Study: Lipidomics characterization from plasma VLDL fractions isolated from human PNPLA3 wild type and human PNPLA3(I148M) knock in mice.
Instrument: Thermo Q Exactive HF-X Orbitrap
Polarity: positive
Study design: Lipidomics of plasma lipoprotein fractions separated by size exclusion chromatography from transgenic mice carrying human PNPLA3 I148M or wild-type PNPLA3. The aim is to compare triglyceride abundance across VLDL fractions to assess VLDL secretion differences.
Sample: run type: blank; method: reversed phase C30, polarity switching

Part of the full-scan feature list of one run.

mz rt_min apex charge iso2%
217.1045 1.02 2.7e6 1 -
212.1491 1.04 6.1e5 - -
215.1253 1.08 1.1e6 1 -
251.1853 1.11 7.6e5 1 -
273.1668 1.13 8.1e5 1 -
299.1098 1.14 8.7e5 1 -
233.0783 1.14 8.1e5 1 -
207.1591 1.16 5.2e5 - -
207.1702 1.28 1.6e6 1 -
337.1042 1.43 3.5e6 1 2
332.1488 1.43 9.1e5 - -
355.9340 1.58 1.2e6 1 -
353.9358 1.69 2.5e6 - -
343.1538 1.74 6.4e5 1 -
365.1357 1.78 2.5e6 1 4
360.1801 1.78 9.0e5 - -
388.2114 1.78 5.4e5 - -
431.4206 2.11 6.8e6 1 4
387.3942 2.16 6.0e5 1 -
457.4362 2.28 5.1e6 1 5
380.3368 2.50 9.6e5 1 -
424.3629 2.50 8.3e5 1 -
336.3104 2.53 8.4e5 1 -
413.4098 2.56 6.1e5 - -
459.4518 3.07 6.4e6 1 4
415.4256 3.17 5.7e5 1 -
488.2888 3.52 8.3e5 1 12
284.2945 3.87 3.5e6 1 -
554.1759 4.35 5.0e5 1 31
354.2999 4.87 1.0e6 1 -
285.2979 5.19 5.3e5 1 -
628.1949 6.11 8.2e5 1 40
274.2738 6.48 1.1e6 - -
290.2686 6.48 6.7e5 - -
368.4249 6.53 6.9e5 1 -
600.4682 6.72 8.6e5 - -
496.4207 6.73 9.3e5 1 -
672.5254 6.73 7.4e5 - -
527.4348 6.76 6.7e5 - -
702.5365 6.78 1.0e6 - -
746.5623 6.78 7.1e5 - -
615.4873 6.87 5.7e5 - -
628.4993 6.88 9.5e5 - -
512.4157 6.88 8.9e5 1 -
688.5206 6.88 6.3e5 1 -
540.4470 6.89 1.1e6 1 -
452.3944 6.89 8.0e5 1 -
482.4052 6.91 2.0e6 - -
526.4314 6.91 1.9e6 - -
614.4839 6.91 1.7e6 - -
584.4733 6.91 1.2e6 - -
556.4419 6.91 8.8e5 - -
644.4945 6.91 8.1e5 1 -
391.2838 6.94 1.4e6 1 -
659.5134 6.94 5.5e5 1 -
716.5515 6.96 5.9e5 - -
468.3894 6.99 9.0e5 - -
570.4576 7.08 1.8e6 1 8
658.5100 7.08 1.4e6 - -
406.3288 7.08 5.6e5 - -
760.6637 7.09 6.7e5 - -
1452.8495 7.29 6.6e5 - -
663.6400 7.29 5.4e5 - -
746.6776 7.30 1.7e6 - -
721.5852 7.30 1.4e6 - -
414.2693 7.30 5.2e5 - -
745.6568 7.33 1.5e6 - -
454.2925 7.33 5.1e5 - -
701.6192 7.35 2.9e7 1 -
683.6084 7.35 2.4e6 1 14
789.6830 7.35 2.1e6 1 13
699.6037 7.35 2.1e6 1 -
413.2659 7.35 1.8e6 - -
722.5887 7.35 7.3e5 - -
679.6351 7.35 6.0e5 1 -
1452.5150 7.35 5.6e5 - -
723.6009 7.36 1.5e7 1 13
665.5978 7.36 2.6e6 1 12
718.6464 7.36 9.8e5 1 -
739.5730 7.36 7.7e5 1 20
681.6505 7.38 1.3e7 1 10
703.6303 7.38 1.1e7 1 9
702.2137 7.38 1.4e6 1 49
747.6822 7.38 9.1e5 - -
725.6869 7.38 5.6e5 1 -
1453.1835 7.38 5.1e5 1 -
436.3574 7.87 7.7e5 - -
339.3450 7.96 5.2e5 - -
338.3413 8.21 2.1e6 - -
730.6537 8.30 5.0e5 - -
729.6505 8.46 8.6e5 - -
776.2326 8.59 1.4e6 1 56
360.3233 8.60 7.1e5 - -
516.4262 9.46 6.5e5 1 -
850.2517 9.84 9.3e5 1 68
395.3495 10.02 5.8e5 - -
745.6572 10.24 7.7e5 - -
679.5751 10.25 3.0e6 - -
658.5965 10.25 2.0e6 - -
639.5825 10.25 9.7e5 - -
659.6041 10.33 1.0e6 1 -
657.5932 10.34 4.1e6 - -
680.5785 10.34 1.4e6 - -
637.6245 10.34 1.1e6 - -
640.5858 10.34 5.1e5 - -
393.3387 10.46 1.0e6 - -
705.5910 10.80 6.9e5 1 -
924.2703 11.08 7.9e5 1 76
493.4728 11.18 1.3e6 1 -
352.3208 11.18 8.7e5 - -
336.3255 11.18 7.4e5 - -
494.5659 11.25 2.0e6 1 7
544.4573 11.33 5.4e5 1 -
610.5767 11.37 5.8e5 1 -
521.5046 11.99 1.4e6 - -
707.6061 12.02 2.8e7 1 12
686.6276 12.02 2.3e7 - -
667.6135 12.02 9.8e6 1 -
773.6880 12.02 5.1e6 1 14
702.6513 12.02 4.8e6 1 8
730.6856 12.02 2.8e6 1 16
745.6938 12.02 8.2e5 1 -
384.3257 12.02 8.2e5 1 -
755.6770 12.02 5.2e5 - -
729.6612 12.03 2.3e6 - -
769.6921 12.03 6.5e5 - -
859.7617 12.03 6.3e5 1 -
386.3414 12.05 6.0e5 - -
685.6243 12.06 4.6e7 - -
744.6692 12.06 1.5e6 - -
669.6202 12.06 1.3e6 1 -
727.6720 12.06 9.9e5 1 -
743.6777 12.06 8.6e5 - -
770.6894 12.06 8.0e5 1 -
705.5905 12.06 7.3e5 1 -
687.6347 12.08 1.1e7 - -
508.5817 12.08 5.0e5 - -
667.6606 12.09 1.3e6 - -
663.6399 12.09 5.7e5 1 -
665.6556 12.13 1.2e7 1 -
688.6398 12.13 4.1e6 1 5
477.4781 12.13 5.9e5 - -
647.6471 12.15 7.4e5 - -
998.2887 12.28 6.6e5 1 74
610.1843 12.45 7.0e5 1 48
522.5974 12.89 7.0e6 1 8
682.4873 12.89 8.3e5 - -
607.3914 12.90 5.1e5 - -
753.5241 12.91 8.0e5 1 -
801.4946 12.93 1.0e6 - -
680.4807 12.96 7.3e6 1 -
723.5113 12.96 3.5e6 1 -
747.5232 12.96 8.5e5 - -
837.5910 12.96 6.7e5 1 -
736.5067 12.96 5.6e5 - -
776.5455 12.96 5.6e5 1 -
721.5076 12.96 5.3e5 - -
663.4540 12.97 1.7e7 1 11
751.5179 12.97 6.1e6 1 -
685.4358 12.97 5.3e6 1 12
726.4625 12.97 1.7e6 1 15
708.5152 12.97 1.4e6 1 17
707.4917 12.97 1.2e6 - -
748.5201 12.97 1.1e6 1 28
701.4100 12.97 5.1e5 - -
638.6077 13.09 1.4e6 1 -
522.5076 13.18 7.0e5 - -
780.6351 13.65 7.6e5 1 -
684.2033 13.67 3.2e6 1 54
713.6557 13.83 2.5e6 1 -
735.6377 13.84 2.1e6 1 15
665.5827 13.84 8.3e5 1 -
715.6671 13.90 8.2e5 1 -
693.6871 13.90 7.8e5 1 -
537.5350 14.42 5.7e5 1 -
1027.9128 14.47 2.3e6 1 -
965.8640 14.47 6.4e5 1 -
245.9630 14.47 5.5e5 2 -
983.8755 14.49 6.4e7 1 35
1005.8570 14.49 2.9e7 1 24
1000.9019 14.49 3.0e6 1 27
1042.9250 14.49 1.5e6 1 -
1021.8310 14.49 1.4e6 1 34
981.8600 14.49 1.2e6 1 -
1003.8407 14.49 1.0e6 1 -
1068.9425 14.49 1.0e6 1 32
1158.0111 14.49 6.2e5 1 29
550.6285 14.50 9.5e6 1 9
1071.9392 14.50 4.2e6 1 27
1041.9292 14.50 8.7e5 - -
1067.9450 14.50 5.5e5 - -
550.8747 14.53 1.7e6 - -
573.9001 14.53 1.5e6 - -
569.9056 14.53 1.3e6 - -
261.0655 14.53 5.7e5 - -
963.9066 14.55 1.2e7 1 22
555.8533 14.55 1.4e6 - -
647.5588 14.72 6.1e5 1 -
666.6391 14.74 8.7e5 1 -
573.9002 14.83 7.5e5 - -
550.8752 14.83 6.1e5 - -
569.9059 14.83 5.9e5 - -
536.5028 14.90 5.0e5 - -
758.2221 15.02 4.3e6 1 55
549.5368 15.03 9.4e5 - -
1011.9067 15.65 5.8e5 1 50
641.5980 15.78 1.1e6 1 -
658.6249 15.78 6.5e5 - -
663.5799 15.79 1.3e6 1 -
573.9004 16.00 6.4e5 - -
227.0702 16.04 8.4e5 - -
832.2409 16.16 3.4e6 1 66
535.5020 16.16 1.3e6 - -
565.5668 16.16 1.0e6 1 -
588.5531 16.16 5.2e5 - -
587.5495 16.20 8.9e5 - -
506.4726 16.47 5.7e5 - -
505.5093 16.48 1.4e6 - -
573.9005 16.52 7.3e5 - -
569.9057 16.52 5.3e5 - -
648.5719 16.58 8.1e5 1 -
508.4913 16.73 9.1e5 - -
906.2600 16.98 2.9e6 1 71
577.5692 17.08 1.1e6 - -
649.6606 17.11 2.2e6 1 11
729.6878 17.11 9.7e5 1 -
691.6114 17.12 7.4e6 1 12
669.6294 17.12 5.5e6 1 -
686.6565 17.12 3.9e6 1 9
757.6933 17.12 2.0e6 1 -
671.6413 17.12 2.0e6 1 12
939.8491 17.12 1.1e6 1 -
961.8316 17.12 9.7e5 1 -
552.4776 17.12 7.3e5 1 -
713.6642 17.12 6.8e5 - -
503.4936 17.12 6.1e5 - -
549.4845 17.17 5.4e5 - -
593.5963 17.49 5.5e5 1 -
615.5808 17.50 5.4e5 1 30
982.2780 17.62 3.0e6 1 32
981.2795 17.62 2.9e6 - -
980.2789 17.62 2.9e6 - -
961.8313 17.66 2.4e6 1 20
939.8492 17.66 2.1e6 1 44
563.5333 17.70 3.9e6 1 -
534.5440 17.70 6.9e5 - -
299.1824 17.72 5.3e5 - -
676.6030 17.76 7.4e5 1 -
399.3081 17.81 5.5e5 - -
679.5754 17.87 1.2e6 - -
234.0972 17.94 8.7e5 - -
1011.9175 17.94 5.2e5 1 -
967.8803 17.95 8.9e6 1 46
989.8622 17.95 8.1e6 1 23
947.9117 17.95 2.7e6 1 22
327.2503 17.95 2.5e6 - -
533.5407 17.95 1.8e6 - -
1055.9440 17.95 1.1e6 1 25
1026.9322 17.95 6.0e5 1 -
355.2815 17.97 9.1e5 - -
246.1012 17.97 8.5e5 - -
1054.2975 18.14 2.8e6 1 98
697.6618 18.14 5.7e5 1 -
719.6457 18.16 8.5e5 1 -
413.2659 18.17 7.6e5 - -
371.2766 18.43 1.0e6 - -
967.8805 18.48 1.6e7 1 43
989.8623 18.48 1.4e7 1 25
947.9116 18.48 3.5e6 1 24
1055.9444 18.48 1.9e6 1 28
984.9066 18.48 1.4e6 1 -
1026.9304 18.48 1.1e6 1 -
1011.9178 18.48 1.0e6 1 -
1052.9481 18.48 6.4e5 1 -
1025.9333 18.48 5.2e5 - -
1266.1317 18.53 5.8e6 1 64
1283.1583 18.53 2.2e6 1 39
1354.1970 18.53 7.7e5 1 39
517.5094 18.53 7.1e5 - -
1288.1134 18.55 4.0e6 1 42
1246.1635 18.55 1.6e6 1 32
577.5472 18.56 7.3e5 - -
1128.3166 18.58 2.6e6 1 101
536.5230 18.58 1.9e6 1 -
680.5787 18.58 6.9e5 - -
576.5151 18.62 7.0e5 - -
209.1761 18.72 1.5e6 - -
605.6010 18.72 1.4e6 - -
550.5393 18.77 7.1e5 - -
606.6037 18.80 8.4e5 - -
1203.3361 18.96 2.5e6 1 73
1202.3351 18.96 2.0e6 - -
986.8888 18.96 6.6e5 - -
739.5720 19.12 6.1e5 - -
591.5647 19.13 4.6e6 1 -
700.6066 19.17 6.6e5 - -
721.5855 19.19 1.6e6 1 -
1017.8942 19.19 6.6e5 1 -
995.9116 19.20 7.1e5 1 53
1276.3546 19.26 1.5e6 1 -
562.5753 19.30 1.0e6 - -
705.6387 19.30 9.8e5 - -
531.5250 19.38 9.5e5 - -
561.5720 19.44 2.3e6 - -
1350.3744 19.55 8.9e5 1 -
604.5466 19.64 5.6e5 - -
725.6082 19.65 2.0e6 - -
564.5562 19.65 1.8e6 1 -
605.5784 19.67 7.3e5 - -
633.6321 19.76 1.7e6 - -
1425.3923 19.80 9.7e5 1 96
1424.3932 19.80 6.7e5 - -
723.6014 19.89 1.5e7 - -
703.6307 19.89 7.9e6 1 -
634.6350 19.89 1.1e6 - -
545.5407 19.89 9.6e5 - -
250.1776 19.93 1.0e6 - -
285.1306 19.93 1.0e6 - -
328.2538 19.96 5.1e5 - -
443.1828 19.99 4.9e5 - -
1499.4129 20.05 6.1e5 1 107
578.5718 20.12 6.5e5 - -
619.5963 20.21 4.7e6 - -
1250.1368 20.21 5.9e5 1 -
1573.4306 20.26 5.3e5 1 87
620.5959 20.27 1.9e6 - -
880.7185 20.31 1.1e6 1 -
761.6706 20.33 5.6e5 - -
1565.4147 20.39 7.8e5 1 52
1548.3864 20.39 7.4e5 1 61
931.9170 20.48 6.4e5 1 -
1251.1410 20.49 5.1e5 1 -
968.9181 20.50 1.3e6 1 -
973.8663 20.50 6.0e5 1 -
951.8856 20.52 1.1e6 1 40
275.1231 20.52 5.2e5 - -
408.3084 20.53 1.3e6 - -
760.6663 20.53 1.1e6 - -
589.6033 20.55 2.6e6 1 14
592.5883 20.55 1.5e6 1 -
559.5564 20.55 1.3e6 1 -
794.7224 20.66 6.3e5 1 -
820.7397 20.71 7.5e5 1 -
633.6076 20.71 5.0e5 - -
662.6659 20.72 1.2e6 - -
1250.1360 20.74 1.3e6 1 58
1267.1630 20.74 7.2e5 1 47
1272.1181 20.75 7.2e5 1 -
898.7864 20.80 6.9e5 1 -
268.0142 20.83 7.0e5 - -
700.6316 20.94 1.5e6 - -
705.5851 20.94 7.6e5 1 -
808.7394 20.94 5.8e5 1 -
406.3290 20.96 5.9e5 - -
661.6628 20.97 2.2e6 - -
1282.9021 21.01 6.7e5 1 82
851.6812 21.03 2.2e6 1 23
573.5721 21.06 1.0e6 1 -
350.2663 21.07 5.1e5 - -
785.6888 21.09 7.1e5 - -
900.8019 21.13 1.4e6 1 -
648.6273 21.16 1.9e6 - -
874.7862 21.16 9.7e5 1 -
796.7388 21.16 8.8e5 1 -
848.7711 21.17 9.5e5 1 -
822.7552 21.19 9.3e5 1 -
647.6274 21.20 4.5e6 - -
610.5955 21.23 6.3e5 - -
785.6700 21.32 1.4e6 - -
620.6178 21.33 1.3e6 1 -
786.6810 21.33 1.3e6 - -
645.6311 21.33 5.2e5 - -
836.7703 21.35 5.1e5 - -
618.6377 21.38 1.3e6 - -
810.7552 21.39 6.7e5 1 -
617.6346 21.43 2.7e6 - -
376.3184 21.43 7.6e5 - -
689.6936 21.46 2.1e6 1 -
902.8177 21.51 3.2e6 1 22
876.8020 21.54 1.4e6 1 -
850.7860 21.59 1.5e6 1 -
587.5876 21.61 1.1e6 - -
824.7702 21.64 1.4e6 1 -
1284.9169 21.70 5.3e5 1 86
759.6733 21.71 7.6e5 - -
718.7278 21.74 1.1e6 - -
437.3606 21.83 5.0e5 - -
759.7538 21.84 1.0e6 - -
622.6029 21.84 6.8e5 - -
675.6592 21.86 3.2e6 - -
582.5643 21.86 5.4e5 - -
746.6582 21.87 1.2e6 - -
549.5374 21.87 8.0e5 - -
678.6652 21.87 5.8e5 - -
676.6589 21.90 1.5e6 - -
615.6190 21.91 9.1e5 - -
601.6032 21.91 8.5e5 - -
648.6489 21.96 8.2e5 - -
746.7588 21.99 1.1e6 - -
904.8328 21.99 5.6e5 1 -
